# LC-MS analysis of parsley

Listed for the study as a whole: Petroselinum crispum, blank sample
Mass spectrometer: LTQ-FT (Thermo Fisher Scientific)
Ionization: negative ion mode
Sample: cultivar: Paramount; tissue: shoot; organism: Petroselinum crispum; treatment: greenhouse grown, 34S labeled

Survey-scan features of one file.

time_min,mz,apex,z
51.99,413.1457,7.2e4,1
52.03,889.3714,4.7e4,1
52.03,905.3662,2.4e4,1
52.06,995.3408,7.5e4,1
52.10,585.2194,2.8e4,1
52.10,1098.3764,2.2e4,-
52.10,695.3498,2.2e4,1
52.10,693.2778,1.8e4,1
52.18,581.5669,1.7e4,-
52.18,526.1781,1.7e4,-
52.21,647.1987,2.9e4,1
52.21,510.2199,2.0e4,-
52.25,941.4609,7.1e4,1
52.25,1099.3889,3.9e4,1
52.25,1095.4303,1.9e4,1
52.28,1139.3845,6.2e4,1
52.28,1355.3544,5.7e4,1
52.28,1097.3729,4.5e4,-
52.28,813.3765,4.3e4,1
52.28,526.1930,2.5e4,-
52.28,717.2039,2.4e4,1
52.28,483.2009,2.3e4,1
52.28,933.4711,2.3e4,1
52.28,577.2875,2.2e4,1
52.28,581.5701,2.0e4,-
52.28,635.2565,1.8e4,1
52.32,587.1413,8.2e4,1
52.32,1297.3124,5.9e4,1
52.32,1153.2703,4.3e4,1
52.32,751.2117,4.0e4,1
52.32,661.1781,2.9e4,1
52.32,581.5789,2.6e4,-
52.32,650.0007,2.3e4,-
52.32,613.8883,2.0e4,-
52.32,736.6637,1.7e4,-
52.32,480.4364,1.7e4,-
52.32,709.1779,1.7e4,1
52.36,526.2027,2.6e4,-
52.36,917.4611,2.2e4,-
52.36,480.4463,1.8e4,-
52.36,552.5097,1.7e4,-
52.36,690.6354,1.7e4,-
52.36,736.6753,1.6e4,-
52.39,1173.4267,5.3e4,1
52.39,577.2147,4.2e4,1
52.39,1115.3833,3.1e4,1
52.39,533.2246,2.7e4,1
52.39,581.5886,2.7e4,-
52.39,613.8982,2.2e4,-
52.42,610.1624,2.6e4,2
52.42,1073.3738,1.9e4,1
52.42,971.3412,1.7e4,1
52.46,797.2300,8.0e4,1
52.46,1043.2318,4.2e4,1
52.46,669.1470,3.1e4,1
52.53,1117.4007,1.8e4,1
52.60,353.1609,2.8e4,-
52.60,789.2829,2.2e4,1
52.60,1343.3187,2.0e4,1
52.60,1413.3986,2.0e4,1
52.63,941.2728,5.6e4,1
52.63,1387.3449,4.6e4,1
52.63,1141.4006,3.6e4,1
52.63,849.2471,2.5e4,1
52.63,313.0722,2.3e4,1
52.67,1091.3267,3.9e4,1
52.67,835.2674,1.8e4,1
52.71,353.1609,5.9e4,1
52.71,845.3825,4.4e4,1
52.71,795.3086,1.8e4,1
52.75,1207.2798,7.4e4,1
52.75,603.1361,5.0e4,2
52.80,559.1465,6.4e4,2
52.80,819.2146,5.4e4,1
52.83,663.1568,7.6e4,1
52.83,581.1414,4.5e4,2
52.83,713.3028,2.6e4,1
52.83,529.2398,2.6e4,1
52.83,709.1624,2.4e4,1
52.87,699.2506,4.9e4,1
52.87,383.1352,2.6e4,1
52.91,781.1984,7.5e4,1
52.95,791.2039,9.2e4,1
52.95,577.2873,2.9e4,1
52.95,747.2143,2.7e4,1
53.00,687.2866,4.8e4,1
53.00,509.2247,2.0e4,1
53.00,1145.3377,1.9e4,1
53.04,567.1724,3.5e4,1
53.04,553.2146,2.8e4,1
53.08,639.1358,9.2e4,1
53.08,607.1672,2.3e4,1
53.08,919.2884,1.9e4,1
53.08,695.1832,1.7e4,1
53.12,531.1812,5.8e4,1
53.12,779.2038,5.7e4,1
53.16,721.1624,3.1e4,1
53.20,471.1301,3.2e4,1
53.24,685.3807,2.4e4,1
53.24,661.2713,2.0e4,1
53.28,737.2301,2.6e4,1
53.28,803.2403,2.4e4,1
53.28,625.1568,2.3e4,1
53.32,423.2240,2.0e4,1
53.36,781.2195,7.5e4,1
53.36,749.2301,2.2e4,1
53.40,1085.3150,2.4e4,1
53.44,653.3389,4.6e4,-
53.44,381.1195,3.8e4,1
53.44,863.3346,3.2e4,1
53.44,631.2413,2.4e4,1
53.44,781.1993,2.0e4,1
53.48,873.3394,2.7e4,1
53.56,449.2760,8.3e4,1
53.56,719.2194,2.5e4,1
53.65,883.2301,7.1e4,1
53.65,775.3029,7.0e4,1
53.65,1027.2724,4.1e4,1
53.65,993.3616,1.9e4,1
53.65,997.2989,1.8e4,-
53.69,849.2466,4.7e4,1
53.85,1267.3019,4.7e4,1
53.85,771.3808,2.9e4,1
53.85,917.2522,1.7e4,1
53.89,825.1884,1.7e4,1
53.94,969.2310,9.2e4,1
53.98,469.2295,6.8e4,1
54.06,573.2559,4.5e4,1
54.06,685.3805,3.9e4,1
54.06,631.1671,2.8e4,1
54.06,997.2992,2.0e4,1
54.10,471.1301,3.1e4,-
54.10,481.2295,2.5e4,1
54.14,537.1617,7.9e4,1
54.14,775.3033,2.1e4,1
54.22,863.3343,8.5e4,1
54.22,803.2041,5.8e4,1
54.22,1117.5437,3.2e4,1
54.22,921.3197,3.1e4,1
54.26,877.2775,4.1e4,1
54.26,529.1359,2.8e4,-
54.26,995.4135,2.0e4,1
54.30,795.1779,6.0e4,1
54.30,573.1257,3.7e4,1
54.30,739.3397,3.6e4,1
54.30,617.2621,3.2e4,1
54.30,721.1777,2.5e4,1
54.34,751.1885,2.5e4,1
54.34,547.1466,2.1e4,1
54.34,1307.3110,1.9e4,1
54.34,813.2248,1.8e4,1
54.38,635.1620,2.2e4,-
54.38,781.2929,2.1e4,1
54.42,733.2352,2.6e4,1
54.42,1087.5343,2.0e4,1
54.45,593.1701,3.4e4,2
54.45,587.1413,2.7e4,1
54.49,1231.3388,2.4e4,1
54.49,705.1681,1.7e4,1
54.53,579.2302,6.7e4,1
54.53,403.1978,3.7e4,1
54.53,919.3041,2.0e4,1
54.57,535.2402,4.6e4,1
54.57,993.3616,3.6e4,1
54.57,679.1884,2.2e4,1
54.57,761.1943,1.9e4,1
54.57,873.2459,1.7e4,1
54.66,951.3287,8.4e4,1
54.66,651.3233,4.9e4,1
54.66,625.2141,4.6e4,1
54.70,771.3809,3.0e4,1
54.70,997.3354,2.7e4,1
54.78,663.1567,1.9e4,1
54.82,531.2815,6.7e4,1
54.82,957.2307,3.0e4,1
54.89,435.2241,1.7e4,1
54.97,1131.3366,2.6e4,1
55.05,1095.2783,8.1e4,1
55.05,623.1257,2.1e4,-
55.05,1307.3107,1.7e4,1
55.09,491.2866,8.2e4,1
55.09,535.2766,3.5e4,1
55.13,943.2674,3.4e4,1
55.18,835.2305,3.1e4,1
55.18,779.2190,2.1e4,1
55.26,371.1253,1.7e4,1
55.30,617.2620,4.2e4,1
55.34,635.1772,4.2e4,1
55.34,623.1983,2.6e4,1
55.47,827.4435,2.0e4,1
55.51,805.2200,5.3e4,-
55.56,687.1930,1.9e4,2
55.56,731.1830,1.7e4,2
55.60,721.1774,8.2e4,1
55.60,1003.2521,6.7e4,1
55.60,677.1879,2.4e4,1
55.64,919.3044,2.3e4,1
55.71,905.3466,2.3e4,1
55.71,839.2052,2.2e4,1
55.71,795.1788,2.1e4,1
55.74,531.2821,4.9e4,1
55.74,781.2933,3.1e4,1
55.78,1147.4640,2.7e4,1
55.78,163.0398,2.3e4,-
55.78,1211.2914,2.0e4,1
55.82,1089.4218,6.2e4,1
55.82,557.1029,1.9e4,1
55.82,581.5926,1.9e4,-
55.82,1303.3756,1.8e4,1
55.86,1231.3532,8.1e4,1
55.86,615.1578,4.3e4,-
55.86,571.1832,3.1e4,1
55.86,613.8884,2.2e4,-
55.86,690.6158,1.9e4,-
55.86,1381.2006,1.7e4,-
55.86,480.4358,1.7e4,-
55.90,349.0934,6.8e4,1
55.90,557.1175,3.7e4,1
55.90,1115.2235,3.1e4,-
55.90,1115.7720,2.7e4,1
55.90,581.5693,2.3e4,-
55.90,1423.3639,2.3e4,2
55.90,951.2224,2.2e4,1
55.90,526.1833,2.1e4,-
55.90,613.8774,1.9e4,-
55.94,581.5785,2.9e4,-
55.94,1144.2901,1.9e4,2
55.94,1115.2015,1.7e4,1
55.97,515.1568,5.1e4,1
55.97,1207.2795,3.4e4,1
55.97,557.1083,2.9e4,1
55.97,526.1919,2.5e4,-
55.97,579.1129,1.8e4,1
55.97,650.0014,1.8e4,-
55.97,552.5016,1.7e4,-
55.97,1394.3418,1.7e4,2
56.01,163.0405,2.2e4,-
56.01,953.2744,1.9e4,1
56.01,1116.2250,1.8e4,1
56.04,163.0400,2.4e4,-
56.14,679.3557,1.9e4,1
56.17,957.3051,2.7e4,1
56.21,943.2677,4.3e4,1
56.21,819.2359,3.7e4,1
56.25,919.3043,3.8e4,1
56.38,829.2200,4.4e4,1
56.42,1103.2691,2.4e4,1
56.46,747.2521,2.3e4,1
56.49,637.1550,2.9e4,1
56.49,653.1287,2.3e4,1
56.53,715.0981,1.8e4,-
56.56,1269.3053,2.5e4,1
56.56,1253.3338,2.4e4,1
56.60,1265.3224,4.0e4,1
56.60,1285.2698,3.6e4,1
56.60,451.1254,3.3e4,-
56.60,425.1461,2.6e4,-
56.60,123.2377,2.0e4,-
56.60,1284.2644,1.7e4,-
56.60,1255.3078,1.7e4,1
56.64,1294.4664,7.3e4,1
56.64,675.1943,6.8e4,1
56.64,526.2148,6.2e4,-
56.64,469.1363,5.5e4,1
56.64,647.1991,5.0e4,-
56.64,509.1829,3.6e4,1
56.64,552.5250,3.6e4,-
56.64,789.3031,3.4e4,-
56.64,553.1730,2.9e4,1
56.64,1004.5601,2.2e4,-
56.64,502.2958,2.1e4,-
56.64,615.2212,1.9e4,1
56.64,615.1132,1.8e4,1
56.67,1231.8559,9.1e4,1
56.67,678.2879,7.9e4,1
56.67,650.0198,6.8e4,-
56.67,123.0368,6.8e4,-
56.67,690.6456,5.5e4,-
56.67,1263.3770,5.3e4,1
56.67,676.2920,4.3e4,1
56.67,1292.4710,3.9e4,1
56.67,581.6129,2.7e4,-
56.67,526.2238,2.2e4,-
56.67,246.2802,2.2e4,-
56.67,356.4681,2.1e4,-
56.67,650.0486,2.0e4,-
56.67,713.1506,1.9e4,-
56.67,612.3785,1.9e4,-
56.71,581.5938,6.0e4,-
56.71,480.4492,4.1e4,-
56.71,615.1320,3.1e4,1
56.71,850.0165,2.7e4,-
56.71,1467.4248,2.5e4,2
56.71,615.1223,2.4e4,1
56.71,615.1085,1.9e4,1
56.71,617.9893,1.8e4,-
56.74,427.1406,6.8e4,1
56.74,571.1834,4.4e4,1
56.74,581.5799,3.6e4,-
56.74,648.2024,2.0e4,-
56.74,713.1400,1.7e4,-
56.78,1087.2731,5.3e4,1
56.78,1017.3634,2.5e4,-
56.78,1438.4038,2.3e4,-
56.78,789.3130,2.0e4,-
56.81,1481.4055,5.0e4,2
56.81,943.2690,4.6e4,1
56.81,1173.3650,3.5e4,1
56.81,1236.4244,1.7e4,-
56.85,1452.3842,6.5e4,2
56.85,163.0398,5.1e4,-
56.85,163.0404,4.7e4,-
56.85,1277.3225,4.1e4,1
56.85,1105.0212,3.7e4,-
56.85,850.0236,3.2e4,-
56.85,409.2845,2.0e4,-
56.85,356.4734,1.9e4,-
56.85,334.8680,1.9e4,-
56.88,526.2082,7.8e4,-
56.88,480.4560,5.6e4,-
56.88,552.5183,5.4e4,-
56.88,557.1403,5.1e4,-
56.88,736.6896,5.1e4,-
56.88,1380.8655,4.8e4,-
56.88,442.0194,3.8e4,-
56.88,381.0511,3.5e4,-
56.88,409.2757,3.3e4,-
56.88,334.8640,2.9e4,-
56.88,307.0828,2.8e4,-
56.88,1144.7912,2.7e4,-
56.88,502.2881,2.7e4,-
56.91,409.2605,3.4e4,-
56.91,356.4538,3.2e4,-
56.94,581.5841,8.8e4,-
56.94,526.1898,8.2e4,-
56.94,650.0005,7.6e4,-
56.94,163.0399,6.6e4,-
56.94,552.5028,6.1e4,-
56.94,736.6647,5.6e4,-
56.94,1104.9807,4.4e4,-
56.94,381.0344,3.9e4,-
56.94,849.9917,3.7e4,-
56.94,1004.5303,3.5e4,-
56.94,557.0983,3.4e4,-
56.94,789.2796,3.2e4,-
56.94,334.8509,3.2e4,-
56.94,920.8251,2.9e4,-
56.94,315.7165,2.3e4,-
56.94,557.0935,2.2e4,-
56.94,1029.2120,1.8e4,-
56.98,1351.3395,7.8e4,2
56.98,613.8918,6.7e4,-
56.98,480.4391,6.0e4,-
56.98,690.6259,5.8e4,-
56.98,223.0615,5.2e4,-
56.98,1120.2834,4.6e4,1
56.98,442.0045,4.0e4,-
56.98,409.2646,3.5e4,-
56.98,356.4573,3.4e4,-
56.98,381.0388,3.3e4,-
56.98,334.8548,3.2e4,-
56.98,502.2765,2.9e4,-
56.98,471.1229,2.7e4,-
56.98,315.7187,2.4e4,-
56.98,655.1065,1.7e4,-
56.98,1117.1794,1.7e4,-
56.98,425.0027,1.7e4,-
57.02,1117.2253,8.6e4,-
57.02,526.1949,7.9e4,-
57.02,650.0090,5.2e4,-
57.02,111.4281,4.4e4,-
57.02,557.1509,4.3e4,-
57.02,1116.1568,3.0e4,-
57.02,736.6759,2.9e4,-
57.02,1116.3434,2.7e4,-
57.02,557.1659,2.1e4,-
57.02,581.5441,2.0e4,-
57.02,1114.0163,1.9e4,1
57.02,526.1652,1.7e4,-
57.02,557.1774,1.7e4,-
57.06,1381.2088,4.7e4,-
57.06,1115.3661,3.5e4,1
57.06,1397.3506,3.4e4,-
57.06,502.2704,2.8e4,-
57.06,1115.1188,2.5e4,1
57.06,409.2695,2.3e4,-
57.06,356.4611,2.3e4,-
57.06,381.0450,2.1e4,-
57.06,473.1380,2.0e4,-
57.06,1394.7356,1.9e4,-
57.06,559.4402,1.9e4,-
57.10,1124.5619,2.1e4,-
57.10,1114.2634,2.1e4,-
57.10,1107.1067,1.7e4,-
57.10,1115.0435,1.7e4,3
57.13,557.1439,8.6e4,-
57.13,581.5613,7.6e4,-
57.13,223.0615,6.0e4,-
57.13,1115.1519,5.3e4,-
57.13,1115.3515,5.2e4,1
